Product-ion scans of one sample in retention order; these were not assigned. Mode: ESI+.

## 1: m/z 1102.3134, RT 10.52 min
productMz = [1102.3096, 355.0701, 371.1026, 445.1196, 372.1033, 341.0189, 446.1235, 356.0724, 281.0503, 1085.7094, 430.0908, 1042.7126, 429.0825, 448.1135]
rel = [100, 17, 16, 13, 11, 9, 9, 8, 8, 7, 6, 6, 6, 5]

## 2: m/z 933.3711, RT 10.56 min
productMz = [933.3738, 628.9152, 629.9204, 612.8868, 613.8920, 627.9086, 630.9244, 611.8814, 614.8971]
rel = [100, 32, 17, 15, 9, 2, 1, 1, 1]

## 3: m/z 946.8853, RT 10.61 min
productMz = [946.8777, 642.9297, 643.9371, 644.9435, 611.8793, 610.8779, 641.9259, 612.8884, 88.1134, 645.9530, 609.8713, 613.8935, 646.9485, 614.8795]
rel = [100, 58, 52, 30, 25, 24, 18, 16, 12, 11, 8, 8, 2, 2]

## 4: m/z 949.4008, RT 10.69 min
productMz = [949.4011, 644.9427, 645.9484, 612.8866, 613.8931, 643.9314, 611.8785, 646.9463]
rel = [100, 29, 15, 13, 8, 2, 1, 1]

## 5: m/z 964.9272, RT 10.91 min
productMz = [116.1439, 964.9335, 947.8134, 882.7814, 116.1057, 929.7592, 887.7368, 929.7866, 929.8383, 580.5306, 114.0921, 115.0864]
rel = [100, 56, 24, 21, 15, 9, 9, 7, 7, 6, 5, 3]

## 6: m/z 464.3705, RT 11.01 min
productMz = [464.3742, 74.0984, 447.1128, 343.0189, 88.1131, 431.0930, 171.1418, 429.0805, 446.3664, 341.0164, 429.0988]
rel = [100, 83, 7, 6, 5, 4, 3, 2, 2, 2, 2]

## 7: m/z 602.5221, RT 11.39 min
productMz = [602.5170, 88.1133, 417.2586, 525.2197, 416.2632, 537.2564, 555.2666, 133.0877, 415.2610, 134.0943, 585.4354]
rel = [100, 59, 11, 9, 7, 5, 3, 3, 2, 1, 1]

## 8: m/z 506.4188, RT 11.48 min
productMz = [116.1439, 506.4200, 88.1136]
rel = [100, 36, 19]

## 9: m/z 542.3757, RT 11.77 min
productMz = [507.3360, 542.3727, 225.0075, 253.0393, 235.0266, 477.2935, 222.9897, 525.3464, 196.9740, 465.2856, 495.2993, 237.0423, 206.9970, 374.9766]
rel = [100, 85, 44, 15, 14, 9, 9, 9, 6, 6, 6, 4, 4, 2]

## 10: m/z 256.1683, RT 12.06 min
productMz = [163.0753, 239.1480, 256.1666, 239.1287, 195.9540, 105.0346, 154.9780, 133.0865, 113.9518, 127.0889, 214.1502, 89.0598, 135.9637, 59.0537]
rel = [100, 85, 51, 47, 42, 41, 25, 17, 17, 11, 11, 10, 9, 8]

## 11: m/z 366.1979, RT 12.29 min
productMz = [279.0942, 88.1136, 366.1985, 201.0471, 331.2684]
rel = [100, 51, 25, 10, 2]

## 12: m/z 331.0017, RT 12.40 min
productMz = [331.0052, 98.9863, 314.1465, 176.9904, 149.0225, 252.9998, 91.0564, 174.9921, 150.0273, 262.9812, 255.0010, 92.0618, 88.1167]
rel = [100, 75, 56, 40, 38, 33, 28, 22, 16, 14, 9, 6, 3]

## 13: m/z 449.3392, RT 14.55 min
productMz = [449.3388, 59.0632]
rel = [100, 50]

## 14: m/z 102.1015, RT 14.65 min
productMz = [60.0479, 58.0688, 74.0989, 60.0843, 72.0831, 57.0735]
rel = [100, 87, 60, 39, 17, 3]

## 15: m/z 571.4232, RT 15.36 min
productMz = [571.4249, 413.2672, 386.2102, 385.2045, 133.0874, 177.1130, 103.0377, 340.2056, 429.9776, 134.0892, 89.0618]
rel = [100, 14, 11, 10, 2, 2, 2, 1, 1, 1, 1]

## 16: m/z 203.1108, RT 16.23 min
productMz = [82.9988, 143.0583, 102.0919, 102.1266, 101.0097, 101.9485, 203.1080, 161.9654, 143.0349, 161.0941, 125.9603]
rel = [100, 69, 60, 50, 46, 45, 19, 13, 8, 4, 4]

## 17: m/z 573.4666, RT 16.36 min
productMz = [573.4696, 59.0633, 556.2750, 513.2451, 453.1917]
rel = [100, 21, 2, 2, 1]

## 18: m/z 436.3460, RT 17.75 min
productMz = [436.3431, 391.2814, 149.0245, 271.9785, 213.9331, 419.3169, 88.1143, 169.9096, 256.9693, 315.9695, 401.2194, 315.9303, 167.0353, 376.0218]
rel = [100, 72, 63, 47, 24, 21, 20, 15, 13, 10, 9, 9, 9, 7]

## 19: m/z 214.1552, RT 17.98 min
productMz = [197.1308, 197.0647, 113.0388, 172.1034, 155.0847, 127.0868, 161.1281, 197.1155, 196.1425, 84.0844, 128.9556, 127.0421, 197.0845, 88.1178]
rel = [100, 64, 60, 53, 52, 45, 37, 26, 26, 25, 23, 21, 20, 17]

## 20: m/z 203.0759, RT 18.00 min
productMz = [82.9988, 143.0550, 101.0089, 143.0195, 186.0522, 119.0218, 102.0932]
rel = [100, 70, 62, 8, 5, 3, 3]

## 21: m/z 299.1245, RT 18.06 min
productMz = [187.0024, 243.0652, 130.9375, 159.0340, 254.8542, 96.9557, 196.9826, 153.0166, 138.9583, 98.9740, 159.0006, 280.9290, 160.9760, 59.0675]
rel = [100, 97, 75, 24, 20, 16, 13, 12, 11, 10, 8, 5, 4, 2]

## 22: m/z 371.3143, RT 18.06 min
productMz = [59.0647, 122.1054, 183.0687, 111.0471]
rel = [100, 18, 11, 4]

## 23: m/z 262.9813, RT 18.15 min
productMz = [203.1129, 262.9798, 101.0080, 143.0573, 162.0010, 143.0501, 203.0462, 83.0015, 104.9917, 180.9749, 98.9781, 143.0223, 203.0718, 203.0865]
rel = [100, 100, 47, 34, 26, 21, 16, 16, 14, 12, 11, 10, 8, 8]

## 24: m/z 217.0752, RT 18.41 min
productMz = [98.9765, 157.0170, 158.0115, 54.9879, 156.9267, 175.9865, 114.9155]
rel = [100, 39, 22, 7, 5, 4, 2]

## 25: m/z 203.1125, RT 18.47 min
productMz = [143.0548, 82.9986, 101.0104, 203.1134, 143.0198, 83.0046, 101.9507]
rel = [100, 65, 51, 29, 12, 9, 4]

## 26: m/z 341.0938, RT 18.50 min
productMz = [341.0902, 296.9558, 167.0867, 322.9913, 258.9692, 158.9045, 229.0408, 221.0586, 280.9228, 158.9983, 152.0632, 260.9035, 160.9948, 304.9040]
rel = [100, 16, 12, 10, 8, 7, 7, 7, 6, 6, 6, 6, 6, 5]

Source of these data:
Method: positive mode
Run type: standard
Material: lipid standards
Dataset: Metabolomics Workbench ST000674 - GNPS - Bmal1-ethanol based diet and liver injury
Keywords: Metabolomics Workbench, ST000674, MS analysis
